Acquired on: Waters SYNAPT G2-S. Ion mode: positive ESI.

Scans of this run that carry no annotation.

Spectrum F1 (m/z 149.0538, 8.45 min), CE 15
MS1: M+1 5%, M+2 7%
(56.6333, 343); (118.4806, 999)

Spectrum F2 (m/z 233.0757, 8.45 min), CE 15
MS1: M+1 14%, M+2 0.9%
(115.0518, 544); (116.9265, 379); (126.0716, 366); (132.8968, 999); (135.1119, 455); (140.9032, 278); (148.1087, 670); (149.9000, 240); (156.9216, 278); (187.8397, 405); (195.8923, 417); (233.0770, 396)

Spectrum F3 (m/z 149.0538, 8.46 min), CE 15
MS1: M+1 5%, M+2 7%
(83.3009, 714); (89.7651, 324); (92.0422, 999); (105.0231, 246); (105.8045, 506); (109.5476, 246)

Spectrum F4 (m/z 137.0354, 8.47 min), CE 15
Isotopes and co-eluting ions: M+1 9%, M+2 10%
(54.9459, 205); (54.9871, 84); (61.0800, 158); (66.0431, 121); (85.0764, 95); (88.1040, 999); (98.0475, 116); (117.9509, 147); (122.0787, 100); (127.9734, 121)

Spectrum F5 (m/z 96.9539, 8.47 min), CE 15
(60.5032, 999); (91.1835, 888)

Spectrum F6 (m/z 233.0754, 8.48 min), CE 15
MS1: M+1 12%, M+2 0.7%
(72.9286, 418); (124.9880, 291); (132.8960, 762); (132.9005, 835); (132.9081, 345); (133.9069, 291); (134.0903, 708); (147.0307, 417); (148.9293, 999); (150.0826, 490); (150.9065, 854); (196.0825, 345); (215.0796, 490); (229.8600, 272)

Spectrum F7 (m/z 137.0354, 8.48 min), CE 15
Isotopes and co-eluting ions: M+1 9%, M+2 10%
(98.9548, 999); (137.0326, 489)

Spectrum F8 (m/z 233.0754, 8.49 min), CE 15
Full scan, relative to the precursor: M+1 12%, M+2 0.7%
(113.0535, 883); (123.9900, 400); (128.0574, 999); (149.9020, 284); (150.9095, 315); (155.8566, 200); (159.9541, 273); (195.0241, 358); (207.0966, 147); (215.0761, 400); (220.1211, 242)

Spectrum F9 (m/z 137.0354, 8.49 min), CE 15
(52.0657, 855); (58.0098, 244); (58.0689, 211); (62.9614, 699); (80.0005, 307); (85.9871, 999); (87.0351, 377); (95.0639, 211); (97.0646, 278); (101.0709, 166); (104.8485, 166); (115.1524, 588)

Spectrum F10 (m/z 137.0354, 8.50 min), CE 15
(60.0059, 633); (64.5552, 733); (77.1735, 598); (98.9530, 999)

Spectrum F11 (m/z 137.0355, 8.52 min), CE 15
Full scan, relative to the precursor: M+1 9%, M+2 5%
(53.9507, 297); (54.9216, 218); (60.0864, 216); (61.9796, 999); (70.0038, 445); (96.9454, 198); (127.8393, 356); (128.0970, 277); (132.9363, 146)

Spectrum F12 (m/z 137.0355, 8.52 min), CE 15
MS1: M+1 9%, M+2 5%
(59.5278, 999); (78.3341, 428); (78.7340, 485); (94.6103, 514); (137.0347, 771)

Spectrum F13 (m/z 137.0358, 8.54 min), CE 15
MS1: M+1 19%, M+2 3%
(74.5447, 999); (96.9505, 333); (96.9554, 489); (114.1647, 688)

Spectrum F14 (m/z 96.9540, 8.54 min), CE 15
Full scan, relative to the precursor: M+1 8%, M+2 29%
(66.3736, 571); (84.4596, 999); (95.4118, 678)

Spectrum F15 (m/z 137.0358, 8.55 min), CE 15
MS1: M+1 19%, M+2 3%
(95.0786, 999); (96.9530, 894); (98.9563, 605)

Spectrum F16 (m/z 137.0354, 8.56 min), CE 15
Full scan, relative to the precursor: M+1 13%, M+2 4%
(64.0222, 710); (77.0339, 500); (85.9966, 999); (96.9850, 278); (97.0913, 166); (98.1269, 255); (98.9537, 155); (116.9357, 189); (119.0755, 289)

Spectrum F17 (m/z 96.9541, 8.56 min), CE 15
(68.2210, 999); (82.5125, 440)

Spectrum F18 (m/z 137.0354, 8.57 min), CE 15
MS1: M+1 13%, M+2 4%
(94.0583, 999); (109.0686, 411)

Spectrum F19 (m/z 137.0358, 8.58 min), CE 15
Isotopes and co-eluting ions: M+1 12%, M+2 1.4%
(63.9207, 759); (87.1238, 174); (89.0004, 333); (92.0511, 187); (96.0302, 239); (96.9525, 302); (99.9927, 395); (105.0164, 270); (105.9638, 270); (112.8944, 999); (124.9722, 375); (132.9941, 260); (135.1306, 166)

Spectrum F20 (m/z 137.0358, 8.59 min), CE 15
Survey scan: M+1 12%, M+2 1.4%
(96.9548, 999)

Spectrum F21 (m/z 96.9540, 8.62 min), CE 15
(57.2372, 999)

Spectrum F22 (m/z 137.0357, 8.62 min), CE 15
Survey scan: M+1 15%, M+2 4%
(61.9584, 180); (64.8895, 180); (79.9046, 235); (80.1018, 999); (94.0754, 698); (96.9549, 313); (115.0469, 385); (118.0507, 301); (124.0843, 554); (126.0897, 277); (127.8526, 180); (133.8238, 385)

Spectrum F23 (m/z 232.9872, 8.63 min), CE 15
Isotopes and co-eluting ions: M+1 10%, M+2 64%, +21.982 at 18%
(89.0314, 156); (90.9848, 314); (90.9888, 129); (91.0458, 120); (93.0647, 548); (108.9984, 999); (126.9771, 229); (133.9028, 169); (165.9063, 241); (170.9918, 415); (170.9979, 163); (176.9135, 120); (178.9179, 108); (227.8082, 373)

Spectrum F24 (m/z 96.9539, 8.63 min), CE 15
(63.8794, 999); (85.9668, 442)

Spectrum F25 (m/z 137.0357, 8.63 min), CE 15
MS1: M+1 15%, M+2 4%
(96.9525, 621); (98.9536, 999); (100.9290, 699); (133.1358, 945)

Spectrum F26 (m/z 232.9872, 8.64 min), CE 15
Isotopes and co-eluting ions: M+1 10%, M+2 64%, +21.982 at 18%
(72.0931, 330); (90.9849, 847); (108.9993, 999); (115.0469, 237); (121.0412, 271); (130.9677, 390); (132.8983, 288); (135.8704, 245); (146.0212, 576); (157.0935, 245); (158.9178, 237); (164.1022, 220); (174.1235, 254); (179.9616, 236)

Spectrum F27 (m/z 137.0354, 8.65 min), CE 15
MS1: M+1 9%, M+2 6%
(56.8972, 485); (56.9156, 338); (56.9217, 323); (57.9307, 323); (60.0664, 500); (71.8867, 279); (72.9463, 382); (86.1013, 500); (92.0474, 514); (98.9533, 999); (113.0000, 426); (120.8553, 309); (124.0478, 379); (128.8342, 602)

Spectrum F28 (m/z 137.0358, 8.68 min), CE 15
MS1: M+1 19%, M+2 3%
(54.4524, 814); (68.9778, 999); (89.2657, 796); (89.6056, 389); (96.9548, 278); (120.3295, 555); (137.0347, 370)

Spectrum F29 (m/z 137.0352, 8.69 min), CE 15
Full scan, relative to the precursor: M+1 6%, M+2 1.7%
(71.9495, 312); (83.9660, 479); (93.0636, 728); (97.8684, 333); (98.9543, 999); (131.0430, 500); (133.9824, 520); (137.0334, 333)

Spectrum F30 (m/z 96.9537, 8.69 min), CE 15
(79.9816, 685); (88.5072, 999)

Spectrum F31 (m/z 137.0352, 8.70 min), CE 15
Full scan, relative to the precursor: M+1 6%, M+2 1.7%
(56.2090, 999); (82.3786, 758); (98.9527, 999); (129.0142, 580); (129.8659, 387)

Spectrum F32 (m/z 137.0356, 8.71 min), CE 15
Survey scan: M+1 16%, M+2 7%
(64.0546, 999); (66.9527, 970); (103.9309, 186); (109.8637, 323); (109.9596, 176); (121.9994, 294); (129.0075, 500); (137.0321, 222)

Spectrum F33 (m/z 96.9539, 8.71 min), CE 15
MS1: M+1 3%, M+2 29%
(63.3709, 999)

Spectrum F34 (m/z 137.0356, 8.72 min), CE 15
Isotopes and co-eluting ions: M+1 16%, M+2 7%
(96.9559, 256); (97.9626, 577); (98.9536, 359); (115.0081, 999)

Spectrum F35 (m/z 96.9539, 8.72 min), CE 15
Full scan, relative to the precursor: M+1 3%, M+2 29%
(86.9077, 999)

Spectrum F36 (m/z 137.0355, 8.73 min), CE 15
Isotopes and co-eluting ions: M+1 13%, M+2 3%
(52.0422, 118); (72.9473, 386); (83.9815, 176); (87.9958, 344); (88.8827, 160); (98.9578, 193); (98.9785, 269); (120.1373, 907); (123.1159, 151); (126.0338, 999); (135.1203, 160); (137.0372, 319)

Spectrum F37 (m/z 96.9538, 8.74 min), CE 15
(52.1755, 999)

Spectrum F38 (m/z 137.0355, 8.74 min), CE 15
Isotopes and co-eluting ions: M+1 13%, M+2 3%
(61.2069, 741); (95.9588, 644); (115.0469, 999)

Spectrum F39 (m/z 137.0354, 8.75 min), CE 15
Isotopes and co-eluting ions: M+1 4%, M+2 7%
(57.9526, 574); (58.0157, 999); (67.9535, 444); (75.0187, 370); (87.9791, 611); (96.9538, 259); (98.9548, 259); (103.0748, 426); (112.8550, 648); (118.0067, 259); (130.0562, 611); (132.9042, 278)

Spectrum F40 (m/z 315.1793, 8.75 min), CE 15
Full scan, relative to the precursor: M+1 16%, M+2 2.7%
(117.8949, 32); (151.0351, 43); (158.9509, 37); (162.8765, 49); (165.1006, 55); (184.8561, 34); (188.9593, 38); (193.1555, 60); (213.9250, 47); (216.1339, 37); (235.8122, 60); (297.1608, 32); (300.0663, 46); (315.1792, 999)

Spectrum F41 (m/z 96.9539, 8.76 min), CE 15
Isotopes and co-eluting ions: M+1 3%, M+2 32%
(81.9239, 999)

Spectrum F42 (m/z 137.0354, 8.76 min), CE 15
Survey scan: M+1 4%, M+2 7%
(82.0492, 454); (91.0474, 757); (96.9556, 454); (98.9538, 999)

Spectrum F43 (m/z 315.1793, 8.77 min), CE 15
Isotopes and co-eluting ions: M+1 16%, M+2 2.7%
(77.9936, 26); (96.9559, 18); (137.9899, 19); (150.0033, 19); (156.8829, 32); (162.7953, 18); (195.8409, 25); (207.1155, 33); (214.9138, 17); (215.8423, 40); (227.1700, 38); (255.1586, 26); (280.2406, 22); (315.1802, 999)

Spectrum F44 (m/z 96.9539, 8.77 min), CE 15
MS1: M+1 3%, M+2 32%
(66.7626, 681); (76.4648, 999)

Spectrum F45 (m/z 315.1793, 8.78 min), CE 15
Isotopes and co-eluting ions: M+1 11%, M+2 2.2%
(60.0374, 91); (70.9728, 54); (119.0837, 35); (124.9710, 44); (146.8279, 63); (151.1593, 51); (232.7693, 55); (241.8115, 150); (249.9556, 28); (253.8618, 29); (263.1341, 44); (263.7561, 33); (280.7599, 32); (315.1781, 999)

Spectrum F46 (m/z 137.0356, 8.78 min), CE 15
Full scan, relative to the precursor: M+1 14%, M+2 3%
(72.3363, 999); (84.4449, 291); (94.1475, 427); (119.4039, 347); (131.6584, 278)

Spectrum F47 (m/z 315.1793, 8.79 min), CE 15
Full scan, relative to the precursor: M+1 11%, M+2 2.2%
(66.0099, 13); (78.9813, 9); (133.0243, 11); (158.8880, 47); (170.8668, 17); (185.1562, 9); (201.1837, 17); (216.8298, 9); (244.2676, 10); (259.7513, 14); (271.8890, 17); (281.3486, 16); (288.2520, 11); (315.1790, 999)

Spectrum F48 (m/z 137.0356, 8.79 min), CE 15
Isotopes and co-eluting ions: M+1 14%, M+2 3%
(96.9534, 701); (98.9537, 509); (107.0416, 999)

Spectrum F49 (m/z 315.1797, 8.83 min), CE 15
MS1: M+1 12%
(113.9005, 54); (145.0003, 67); (152.9909, 63); (165.9543, 54); (166.9220, 64); (185.1237, 51); (192.8364, 62); (196.9871, 72); (236.1625, 52); (238.2808, 155); (251.0289, 160); (271.9012, 51); (289.8979, 59); (315.1770, 999)

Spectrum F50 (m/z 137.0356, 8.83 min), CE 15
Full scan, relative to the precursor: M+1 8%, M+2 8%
(63.1044, 217); (78.6842, 333); (80.8537, 275); (89.6842, 999); (97.0553, 217); (98.9539, 275); (107.0738, 275); (109.8326, 577)

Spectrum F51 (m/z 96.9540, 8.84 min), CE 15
(62.4858, 999); (90.6096, 749)

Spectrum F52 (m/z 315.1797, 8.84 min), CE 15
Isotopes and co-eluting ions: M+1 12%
(127.0287, 28); (140.9690, 22); (144.8169, 16); (172.8635, 21); (185.1329, 21); (188.8811, 24); (235.0743, 23); (238.0771, 60); (254.9811, 94); (255.1521, 25); (272.1129, 20); (315.1776, 999)

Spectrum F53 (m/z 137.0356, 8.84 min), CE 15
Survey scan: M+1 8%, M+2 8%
(96.9558, 655); (130.2334, 999)

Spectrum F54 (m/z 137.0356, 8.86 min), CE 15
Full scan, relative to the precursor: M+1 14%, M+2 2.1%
(59.9071, 211); (60.0151, 297); (66.0554, 999); (71.9401, 190); (75.1044, 333); (79.0473, 187); (96.9549, 247); (97.9908, 262); (98.9580, 321); (117.1430, 262); (117.9733, 226); (120.0325, 333); (132.9625, 868); (137.0361, 250)

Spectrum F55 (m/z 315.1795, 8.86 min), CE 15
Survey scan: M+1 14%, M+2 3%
(91.0471, 109); (119.0838, 49); (136.1335, 722); (145.9092, 120); (208.8572, 155); (221.0850, 85); (230.9755, 95); (256.1555, 130); (289.2328, 173); (315.1801, 999)

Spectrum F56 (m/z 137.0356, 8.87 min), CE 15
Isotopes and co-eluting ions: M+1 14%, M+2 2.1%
(55.9281, 744); (121.0788, 999); (122.0765, 574)

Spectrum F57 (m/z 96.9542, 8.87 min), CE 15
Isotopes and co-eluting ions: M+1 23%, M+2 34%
(74.2099, 999)

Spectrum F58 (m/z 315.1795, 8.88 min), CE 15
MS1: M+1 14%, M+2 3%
(119.0789, 58); (143.0743, 122); (163.1087, 258); (192.0863, 58); (205.8969, 49); (216.9726, 106); (218.0925, 67); (234.8650, 149); (240.3053, 46); (244.0031, 70); (255.1556, 88); (301.1518, 73); (315.1781, 999)

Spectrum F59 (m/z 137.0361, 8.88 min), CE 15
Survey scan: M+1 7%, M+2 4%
(59.0354, 353); (67.9034, 338); (69.0417, 426); (73.9402, 350); (88.9548, 397); (92.0282, 206); (98.9555, 397); (105.1423, 999); (108.0348, 411); (121.9317, 262); (121.9964, 309); (134.0717, 367)

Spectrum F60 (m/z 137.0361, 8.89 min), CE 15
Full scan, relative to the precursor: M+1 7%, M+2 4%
(79.2108, 309); (98.9536, 867); (100.7383, 353); (117.2258, 500); (121.8931, 999); (127.2033, 323); (137.0332, 500)

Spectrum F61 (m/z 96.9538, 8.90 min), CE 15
(50.0810, 999)

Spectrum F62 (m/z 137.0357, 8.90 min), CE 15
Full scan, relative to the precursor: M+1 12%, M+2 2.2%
(65.9156, 97); (73.0870, 113); (87.9030, 430); (98.9567, 77); (103.9971, 999); (106.0040, 225); (110.9537, 236); (111.9305, 118); (113.8612, 143); (131.9476, 92); (135.1377, 123)

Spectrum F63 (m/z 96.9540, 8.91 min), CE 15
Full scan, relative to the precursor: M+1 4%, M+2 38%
(64.8717, 999); (71.4473, 444)

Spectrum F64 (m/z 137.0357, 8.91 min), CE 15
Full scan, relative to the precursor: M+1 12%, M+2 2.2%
(88.0828, 605); (96.9536, 447); (98.9538, 552); (121.0321, 999)

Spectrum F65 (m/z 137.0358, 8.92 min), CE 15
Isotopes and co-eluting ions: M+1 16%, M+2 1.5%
(55.0253, 499); (68.0362, 573); (69.0817, 279); (84.0533, 999); (88.1225, 940); (91.8739, 250); (97.9859, 294); (98.9527, 294); (112.0163, 367); (116.1492, 397); (124.0790, 353); (124.8989, 382); (132.9548, 220); (133.9310, 263)

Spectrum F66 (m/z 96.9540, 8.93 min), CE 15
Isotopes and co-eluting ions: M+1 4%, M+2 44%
(52.1029, 999); (61.3298, 671)

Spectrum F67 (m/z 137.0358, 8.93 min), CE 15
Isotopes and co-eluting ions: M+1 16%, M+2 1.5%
(52.0862, 468); (96.9542, 968); (98.9546, 812); (108.0731, 999)

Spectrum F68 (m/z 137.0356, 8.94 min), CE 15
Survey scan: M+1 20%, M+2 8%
(54.9507, 547); (56.0098, 111); (93.9520, 174); (96.8836, 119); (104.0958, 131); (113.9230, 135); (117.9464, 428); (118.0686, 127); (128.8719, 999); (132.0205, 151)

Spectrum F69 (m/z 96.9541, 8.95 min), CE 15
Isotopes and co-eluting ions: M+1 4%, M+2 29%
(94.9091, 999)

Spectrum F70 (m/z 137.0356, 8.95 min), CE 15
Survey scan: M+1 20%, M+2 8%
(94.0402, 246); (96.9523, 999); (97.9565, 246); (129.9630, 770)

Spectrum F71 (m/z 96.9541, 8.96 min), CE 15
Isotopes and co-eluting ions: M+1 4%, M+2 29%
(93.4718, 999); (94.0108, 666)

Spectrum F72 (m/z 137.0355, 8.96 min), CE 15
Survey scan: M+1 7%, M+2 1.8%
(61.9802, 149); (70.0237, 157); (77.9540, 281); (81.0285, 322); (81.9677, 503); (83.9062, 182); (106.0438, 149); (106.0820, 215); (109.0045, 272); (119.1474, 363); (119.9678, 999); (121.9347, 165); (129.8595, 429); (137.0346, 190)

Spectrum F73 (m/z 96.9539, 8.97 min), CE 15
(50.3860, 999)

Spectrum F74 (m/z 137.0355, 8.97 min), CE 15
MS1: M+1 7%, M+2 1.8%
(56.4183, 517); (59.6668, 517); (83.5495, 999); (91.0473, 964); (98.4358, 620); (99.3154, 861); (124.7813, 517)

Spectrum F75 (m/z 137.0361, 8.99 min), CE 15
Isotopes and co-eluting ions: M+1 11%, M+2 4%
(62.9788, 399); (74.8859, 175); (76.0969, 227); (88.1182, 227); (92.0426, 278); (92.9923, 175); (94.1259, 402); (96.9528, 306); (101.9637, 204); (112.9815, 999); (115.9584, 288); (123.1621, 185); (124.0067, 391); (132.9211, 204)

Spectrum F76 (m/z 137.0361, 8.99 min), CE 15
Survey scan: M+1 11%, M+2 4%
(93.0627, 999); (98.9538, 829); (108.0736, 785); (137.0335, 785)

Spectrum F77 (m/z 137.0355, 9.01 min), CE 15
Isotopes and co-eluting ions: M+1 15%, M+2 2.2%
(56.0515, 206); (57.9360, 333); (64.9999, 225); (72.0838, 342); (75.9325, 270); (94.0204, 477); (104.0734, 252); (109.1501, 207); (112.9095, 198); (119.0003, 999); (119.0625, 207); (121.9172, 204); (127.0047, 450); (130.9429, 486)

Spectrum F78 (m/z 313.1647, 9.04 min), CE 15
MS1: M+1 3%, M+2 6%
(84.9505, 213); (91.0454, 168); (107.8932, 162); (116.9563, 410); (135.9902, 299); (149.1280, 154); (150.0453, 290); (171.1183, 862); (183.1914, 213); (212.1998, 444); (216.8698, 333); (233.0596, 154); (243.1093, 188); (313.1624, 999)

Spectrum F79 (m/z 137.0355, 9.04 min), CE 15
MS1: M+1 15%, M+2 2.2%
(96.9545, 682); (98.9546, 901); (98.9784, 999); (105.4951, 853)

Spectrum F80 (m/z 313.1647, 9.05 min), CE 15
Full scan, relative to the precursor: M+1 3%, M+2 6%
(117.8524, 273); (139.8817, 299); (150.9548, 162); (158.0979, 290); (185.0166, 196); (186.8944, 290); (216.7901, 154); (225.0862, 282); (239.0551, 367); (252.1723, 632); (254.3220, 137); (313.1633, 999)

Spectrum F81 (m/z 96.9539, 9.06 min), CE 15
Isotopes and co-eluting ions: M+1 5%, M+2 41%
(61.2870, 754); (64.0664, 300); (72.8185, 539); (73.2371, 999)

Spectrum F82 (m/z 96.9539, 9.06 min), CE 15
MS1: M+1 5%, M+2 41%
(53.7669, 230); (59.5357, 999); (63.2743, 192); (91.5904, 346); (91.7123, 512)

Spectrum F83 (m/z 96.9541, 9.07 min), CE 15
(56.2037, 557); (81.2388, 999); (88.7245, 874)

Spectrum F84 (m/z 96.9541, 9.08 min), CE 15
(58.1701, 403); (63.1993, 572); (70.2635, 999); (85.4456, 327)

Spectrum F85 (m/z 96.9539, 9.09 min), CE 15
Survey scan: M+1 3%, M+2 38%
(92.9741, 999)

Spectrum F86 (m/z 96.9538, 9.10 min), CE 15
(70.0286, 212); (75.9033, 999); (82.0656, 380); (87.9787, 157)

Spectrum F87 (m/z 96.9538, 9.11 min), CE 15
(78.0157, 115); (93.1975, 999); (93.2121, 143); (94.2429, 183)

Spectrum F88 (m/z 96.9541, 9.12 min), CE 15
(56.9713, 127); (58.8955, 119); (62.0180, 999); (63.9650, 237); (72.0582, 169); (74.9379, 237); (79.0532, 174); (83.0156, 381); (92.0830, 610)

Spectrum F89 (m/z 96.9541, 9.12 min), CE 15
(55.3701, 999)

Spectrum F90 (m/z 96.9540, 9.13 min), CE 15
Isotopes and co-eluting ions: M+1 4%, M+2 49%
(79.5397, 999)

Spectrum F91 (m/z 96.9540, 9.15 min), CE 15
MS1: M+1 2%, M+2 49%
(57.1714, 466); (63.9022, 316); (69.5509, 999)
